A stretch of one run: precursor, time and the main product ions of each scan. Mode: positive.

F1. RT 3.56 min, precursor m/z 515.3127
strong (>30%): 104.107 459.248
medium (5-30%): 146.982 313.274 460.250
weak (<5%): 86.096 184.073 314.278 415.223 478.328

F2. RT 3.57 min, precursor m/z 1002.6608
strong (>30%): 104.107 184.074 496.339 497.343 518.321
medium (5-30%): 459.248 460.252 478.330 519.325 520.324 991.668 992.671
weak (<5%): 185.079 258.115 479.329 498.347 508.339 510.355 599.436 993.684

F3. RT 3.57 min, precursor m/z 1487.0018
strong (>30%): 496.340 991.670
medium (5-30%): 104.107 184.074 497.343 498.347 992.673 993.676
weak (<5%): 478.329 510.357 599.440

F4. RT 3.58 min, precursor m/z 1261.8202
strong (>30%): 104.107 518.321 519.325
medium (5-30%): 184.074 459.248 460.253 496.337 510.358 520.330 1010.646 1011.142 1011.649 1013.653 1014.659 1015.661 1258.808
weak (<5%): 86.097 497.340 515.316 761.594 762.976 1012.150

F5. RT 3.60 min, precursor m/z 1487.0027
strong (>30%): 496.340 497.342 991.670 992.673
medium (5-30%): 104.107 184.075 498.347 993.675
weak (<5%): 478.330 510.357 599.439 994.679

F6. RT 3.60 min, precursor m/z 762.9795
strong (>30%): 184.074
medium (5-30%): 104.107 185.077 459.248 518.322
weak (<5%): 105.110 125.000 146.983 186.078 313.273 460.251 478.330 485.779 496.338 515.317 515.812 519.318 760.583 762.975

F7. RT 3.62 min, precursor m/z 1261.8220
strong (>30%): 104.107 518.321 519.326
medium (5-30%): 105.111 184.074 459.249 460.254 496.339 497.341 510.352 520.327 1013.651 1014.659 1015.663
weak (<5%): 86.096 185.077 515.313 599.440 761.579 1010.642 1011.148 1011.647

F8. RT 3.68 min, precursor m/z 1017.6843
strong (>30%): 104.107 184.074 459.248 496.339 518.320 519.324 522.355
medium (5-30%): 460.250 478.327 497.344 504.342 520.327 523.357 1017.681
weak (<5%): 105.110 185.077 496.235 498.342 524.363 1013.644 1014.648 1015.649

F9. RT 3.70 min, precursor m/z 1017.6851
strong (>30%): 104.107 184.074 496.339 518.320 522.355
medium (5-30%): 185.077 459.248 460.253 478.329 497.342 498.341 504.346 519.324 520.327 523.358 1013.653 1014.655 1017.685
weak (<5%): 105.110 461.253 510.349 524.362

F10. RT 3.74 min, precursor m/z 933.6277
strong (>30%): 184.074 496.339
medium (5-30%): 104.107 478.328 497.342 498.344
weak (<5%): 105.111 185.079 258.112 459.247 460.248 479.333 518.320 522.351 544.334

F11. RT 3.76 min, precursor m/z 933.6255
strong (>30%): 184.072 496.338 497.342
medium (5-30%): 104.107 478.329 518.324 522.352 544.335
weak (<5%): 91.053 185.077 240.099 258.110 292.098 415.239 459.249 479.335 485.198 485.261 498.348 519.319 523.367 545.338

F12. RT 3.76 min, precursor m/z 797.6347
strong (>30%): 184.074 496.339
medium (5-30%): 104.107 185.079 478.328 497.341
weak (<5%): 105.111 258.110 313.277 459.246 479.334 498.345

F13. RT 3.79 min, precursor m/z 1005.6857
strong (>30%): 104.107 184.075 496.340 510.355 522.352
medium (5-30%): 185.077 478.328 480.345 481.348 482.358 483.364 492.344 497.343 511.357 512.365 518.318 523.354 524.367 532.339 544.337 1005.682
weak (<5%): 459.245

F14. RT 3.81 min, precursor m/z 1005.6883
strong (>30%): 104.107 184.073 496.340 497.341 510.356
medium (5-30%): 459.246 478.328 480.344 482.359 483.367 492.350 504.340 511.356 512.350 518.321 519.334 522.354 523.355 524.361 532.342 544.341 1005.694

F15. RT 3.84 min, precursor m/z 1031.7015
strong (>30%): 104.107 184.074 510.355 522.356
medium (5-30%): 185.079 459.246 460.246 473.263 485.263 492.349 496.339 504.349 511.362 518.320 519.321 523.358 524.358 532.338 533.336 544.336 1031.698
weak (<5%): 105.109

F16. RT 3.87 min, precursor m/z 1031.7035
strong (>30%): 104.107 184.074 510.355 511.353 522.354
medium (5-30%): 105.113 146.983 459.245 460.248 473.260 486.264 492.340 496.337 518.319 519.327 523.356 524.361 532.335 533.339 544.336 782.572 1031.698

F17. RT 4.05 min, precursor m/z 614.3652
strong (>30%): 158.082 341.305
medium (5-30%): 122.063 140.071 159.087 176.093 202.086 220.038 294.072 315.168 316.166 321.248 342.307 542.326 560.330 561.335
weak (<5%): 148.080 155.116 184.073 311.136 466.336 543.333

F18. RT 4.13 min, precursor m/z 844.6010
strong (>30%): 487.279 546.352 547.355
medium (5-30%): 104.107 146.982 341.304 488.282 489.285 548.353
weak (<5%): 86.095 184.074 342.308

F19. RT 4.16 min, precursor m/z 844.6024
strong (>30%): 487.279 546.353
medium (5-30%): 104.107 146.983 341.306 488.282 547.355
weak (<5%): 489.282 548.359

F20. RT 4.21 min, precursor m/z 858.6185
strong (>30%): 341.305 482.321
medium (5-30%): 216.060 310.308 342.310 343.310 421.272 464.311 465.312 483.324 487.280
weak (<5%): 104.105 146.982 155.009 184.074 198.051 311.309 422.279 484.328 524.368 546.344 748.956

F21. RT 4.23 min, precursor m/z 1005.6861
strong (>30%): 524.370
medium (5-30%): 104.107 184.074 525.373
weak (<5%): 506.359 526.376

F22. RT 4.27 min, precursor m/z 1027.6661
strong (>30%): 487.277 546.352
medium (5-30%): 104.107 184.074 488.280 524.370 525.372 547.354 548.360
weak (<5%): 86.095 105.107 341.303 487.194 489.281 506.307 526.370 546.187 547.273 549.323 554.328 984.584

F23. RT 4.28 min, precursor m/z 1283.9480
strong (>30%): 184.074 524.371 760.583
medium (5-30%): 104.107 525.375 761.586 1283.949
weak (<5%): 185.075 506.359 526.374 546.350 762.584

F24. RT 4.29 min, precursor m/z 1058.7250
strong (>30%): 104.107 184.074 487.279 524.370 525.370 546.353
medium (5-30%): 488.280 526.379 538.385 547.354 548.360 1047.731 1048.732 1049.743
weak (<5%): 198.090 341.306 506.360 507.360 524.244 536.383 539.402 627.475

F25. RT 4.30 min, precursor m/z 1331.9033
strong (>30%): 104.107 546.353 547.357
medium (5-30%): 184.072 487.279 488.277 524.370 538.385 548.359 1069.713 1070.714 1071.722
weak (<5%): 87.101 105.109 525.374 547.253 549.365 627.471 1066.699 1072.722 1329.394

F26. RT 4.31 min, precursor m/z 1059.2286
strong (>30%): 104.107 184.074 524.370 546.354
medium (5-30%): 487.279 488.283 525.375 526.375 538.385 547.354 1047.731 1048.734
weak (<5%): 86.094 506.360 507.362 536.376 537.368 539.394 546.234 548.357 1049.741 1059.225

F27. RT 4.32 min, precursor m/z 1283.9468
strong (>30%): 184.074 524.371
medium (5-30%): 104.107 185.077 525.372 546.356 760.583 761.587 1283.945
weak (<5%): 506.356 526.374 538.390 547.356 762.589 774.612

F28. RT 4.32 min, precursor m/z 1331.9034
strong (>30%): 104.108 546.352 1069.713
medium (5-30%): 487.280 488.282 524.372 547.355 548.362 1069.608 1070.718 1071.725
weak (<5%): 86.094 184.072 489.286 525.378 538.387 539.400 549.353 627.471 1066.708 1067.212 1069.488

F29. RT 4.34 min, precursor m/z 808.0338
strong (>30%): 104.107 184.076 487.278 546.353
medium (5-30%): 146.983 185.080 231.113 341.299 488.285 489.212 489.285 524.367 543.839 547.349 548.352 625.507
weak (<5%): 187.111 190.961 217.980 270.188 372.228 656.260

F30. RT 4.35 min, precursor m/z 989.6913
strong (>30%): 184.073 524.369
medium (5-30%): 104.107 506.360 525.373 526.382
weak (<5%): 123.113 185.078 341.303 487.276 507.368 546.345

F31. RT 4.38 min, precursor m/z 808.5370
strong (>30%): 104.105 146.982 184.075 487.278 488.281 546.350 547.351
medium (5-30%): 86.098 105.097 173.044 273.073 341.301 414.363 489.285 513.302 524.369 547.289 548.354 573.379 625.503 751.527 806.535

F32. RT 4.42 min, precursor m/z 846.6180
strong (>30%): 487.280 546.353
medium (5-30%): 104.108 488.283 547.356
weak (<5%): 146.982 548.358

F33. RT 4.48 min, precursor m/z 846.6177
strong (>30%): 104.107 487.280 546.352
medium (5-30%): 488.283 547.356
weak (<5%): 146.983 489.284 548.358

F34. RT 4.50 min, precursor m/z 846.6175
strong (>30%): 104.107 487.280 546.352
medium (5-30%): 488.282 547.355 548.357
weak (<5%): 86.096 146.982 489.284

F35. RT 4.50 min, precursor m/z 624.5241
strong (>30%): 323.256 622.029
medium (5-30%): 324.259 477.987 540.005
weak (<5%): 289.945 325.262 393.973 455.987 475.994 558.017

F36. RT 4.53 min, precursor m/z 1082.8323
strong (>30%): 723.492 782.564 783.566
medium (5-30%): 146.982 599.502 600.501 724.494 784.571
weak (<5%): 86.097 164.995 577.518 578.522 725.493 780.549 781.552 785.576

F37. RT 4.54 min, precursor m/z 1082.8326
strong (>30%): 782.565 783.568
medium (5-30%): 146.983 577.516 599.498 600.503 723.492 724.495 784.572
weak (<5%): 86.096 164.993 578.524 725.504 780.553 781.557

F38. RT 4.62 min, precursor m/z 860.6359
strong (>30%): 104.107 501.294 560.369
medium (5-30%): 146.983 355.324 502.298 560.284 561.369 562.371
weak (<5%): 104.132 105.111 115.072 184.074 317.169 466.337 499.814 500.322 503.302 504.294 530.357 559.233 563.382

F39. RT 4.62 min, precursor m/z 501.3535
strong (>30%): 501.352
medium (5-30%): 461.268 499.420
weak (<5%): 98.989 101.074 105.985 108.082 110.073 129.102 130.088 159.072 170.029 184.072 195.008 225.115 226.182 314.081 341.305 443.256 455.316 480.325 499.327

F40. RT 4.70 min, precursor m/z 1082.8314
strong (>30%): 146.983 723.493 782.564 783.570
medium (5-30%): 577.518 599.500 600.502 724.495 784.574
weak (<5%): 86.096 164.991 578.525 601.511 721.478 725.499 780.550 782.441 783.428 785.576

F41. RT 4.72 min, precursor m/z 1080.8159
strong (>30%): 782.566 783.569
medium (5-30%): 146.983 577.520 599.503 600.501 723.492 724.493 784.572
weak (<5%): 86.098 164.996 601.510 721.484 723.383 725.503 780.551

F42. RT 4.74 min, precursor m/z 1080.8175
strong (>30%): 146.983 723.493 782.566 783.568
medium (5-30%): 577.518 599.499 600.499 724.496 784.570
weak (<5%): 164.994 578.516 601.502 725.492 780.549 781.556 782.372 785.570

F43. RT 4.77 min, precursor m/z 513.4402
strong (>30%): 513.441
medium (5-30%): 104.108 184.075 468.418 469.428
weak (<5%): 86.095 108.082 130.090 147.116 150.135 157.027 166.085 205.183 243.214 341.251 341.304 370.353 384.369 385.359 436.025 468.291 468.333

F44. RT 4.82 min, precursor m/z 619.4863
strong (>30%): 321.240 477.989 540.006 558.018
medium (5-30%): 248.981 274.935 289.943 290.925 291.942 322.272 331.954 351.957 353.954 393.970 413.978 415.974 455.986 457.978 475.994 478.980 541.007 602.030

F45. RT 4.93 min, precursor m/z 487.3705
strong (>30%): 487.370
medium (5-30%): 132.099 135.031 165.167 171.085 176.999 197.084 199.086 199.143 219.064 234.149 294.324 299.237 313.270 367.321 397.331 465.369 468.370 485.360
weak (<5%): 445.274 447.268 469.351

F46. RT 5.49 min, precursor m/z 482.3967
strong (>30%): 482.399
medium (5-30%): 102.057 133.110 137.134 165.091 166.091 171.086 193.194 194.117 203.190 204.116 206.122 248.137 341.308
weak (<5%): 166.059 167.092 173.068 203.105 211.140 326.295 342.312 401.114

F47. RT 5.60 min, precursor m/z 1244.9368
strong (>30%): 782.566 783.570
medium (5-30%): 146.983 184.072 599.497 723.491 724.494 784.575
weak (<5%): 164.992 204.090 577.519 600.500 723.411 756.550 760.575 782.393 783.455 785.578

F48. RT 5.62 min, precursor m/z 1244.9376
strong (>30%): 782.566 783.570
medium (5-30%): 146.982 599.502 723.491 724.495 784.575
weak (<5%): 147.985 164.993 184.071 204.086 366.141 467.246 577.523 578.517 600.504 601.507 725.504 760.587 780.546 781.559 782.443

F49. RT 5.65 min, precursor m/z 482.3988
strong (>30%): 165.092 482.399
medium (5-30%): 137.095 166.094 206.119
weak (<5%): 95.084 96.084 102.946 115.050 167.094 185.142 189.135 194.119 206.095 207.120 252.251 298.242 308.334 315.314 321.282 341.303 350.196

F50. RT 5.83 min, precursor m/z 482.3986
strong (>30%): 482.399
medium (5-30%): 194.121
weak (<5%): 148.114 163.058 165.092 178.132 184.066 187.081 196.130 205.122 206.118 208.127 247.131 264.132 266.148 297.249 308.334 321.274 341.305 451.669 466.404 480.349

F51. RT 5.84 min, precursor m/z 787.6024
strong (>30%): 184.074
medium (5-30%): 146.983 185.077 524.502 525.506
weak (<5%): 164.990 506.487 526.515 578.525 600.502 601.506 724.494 725.498 784.568

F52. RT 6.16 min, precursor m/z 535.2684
strong (>30%): 535.269
medium (5-30%): 104.109 434.242 448.224 463.232 506.236 508.267
weak (<5%): 95.087 106.102 118.086 141.077 155.079 302.113 369.429 447.226 449.328 462.224 463.292 464.296 476.257 477.266 507.265

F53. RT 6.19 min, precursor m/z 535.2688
strong (>30%): 535.269
medium (5-30%): 507.279 509.291
weak (<5%): 106.067 137.042 150.052 164.013 165.091 397.355 435.234 435.261 436.255 447.225 449.236 463.250 463.288 465.313 506.232 508.274 520.251 533.405 533.568

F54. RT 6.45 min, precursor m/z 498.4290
strong (>30%): 184.074 498.431
medium (5-30%): 104.105 124.985 165.147 185.087 203.130 210.150 222.149 223.150 231.203 236.166 296.258 328.032 397.191 435.360 457.435 478.316 479.654 496.417
weak (<5%): 453.429 496.318

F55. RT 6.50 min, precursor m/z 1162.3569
strong (>30%): 146.982 184.075 723.498 782.568 783.573
medium (5-30%): 198.091 277.232 437.886 577.526 578.517 599.503 600.509 649.731 724.495 725.486 749.496 760.583 782.408 784.514 784.577 787.594 1096.639

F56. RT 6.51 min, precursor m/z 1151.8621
strong (>30%): 184.074 782.567
medium (5-30%): 86.091 146.980 164.994 185.079 186.079 577.516 578.517 599.500 600.493 723.491 724.494 725.503 756.551 760.589 761.496 761.591 762.596 774.603 783.571 784.568

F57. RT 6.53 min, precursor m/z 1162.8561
strong (>30%): 146.982 184.075 723.490 782.568 783.564
medium (5-30%): 86.089 164.991 185.086 186.075 577.512 597.472 599.505 600.501 601.514 724.499 725.501 758.596 760.586 761.590 779.542 784.564 796.575

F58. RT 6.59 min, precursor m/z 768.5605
strong (>30%): 146.982 184.074
medium (5-30%): 185.076 563.518 565.515 583.465 585.483 586.493 587.495 599.500 708.504 709.494 710.500 711.501 723.501 760.578 768.569
weak (<5%): 147.989 164.993 566.517 586.444 765.603

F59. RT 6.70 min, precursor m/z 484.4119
strong (>30%): 484.414
medium (5-30%): 98.066 105.068 116.033 122.097 135.121 145.071 163.130 172.085 182.104 195.139 196.108 196.132 208.135 222.166 324.269 434.351 440.457 464.391 465.394 481.385 482.399

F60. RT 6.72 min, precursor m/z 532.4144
strong (>30%): 532.415
medium (5-30%): 137.046 144.101 270.152 386.375 529.407 530.396
weak (<5%): 88.023 88.044 145.096 151.085 184.122 197.080 218.163 224.148 230.124 255.205 256.134 291.074 368.308 441.421 459.383

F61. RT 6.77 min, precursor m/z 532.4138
strong (>30%): 532.412
medium (5-30%): 88.039 97.104 116.101 146.085 147.122 154.088 218.148 219.120 244.131 256.135 257.134 276.178 378.215 386.378 437.761 441.432 530.399
weak (<5%): 98.097 121.104 184.102 221.084

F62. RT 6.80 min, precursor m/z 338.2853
strong (>30%): 134.097 338.283
medium (5-30%): 83.065 91.045 102.093 121.095 135.098 148.101 183.099 189.089 268.200 279.268 283.255 296.153 299.185 318.300
weak (<5%): 266.190 267.195

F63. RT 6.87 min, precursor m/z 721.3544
strong (>30%): 184.074 721.354
medium (5-30%): 86.096 107.089 119.088 129.057 173.098 177.115 185.076 189.135 265.261 282.281 286.270
weak (<5%): 147.115 190.175 301.295 305.183 333.126 540.490 558.443 588.285 600.139

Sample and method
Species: Mus musculus
Acquired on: impact
Genotype: ApoE knockout
Material: feces
Data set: ApoE-Knockout Mice Hypoxia Antibiotics
Accession: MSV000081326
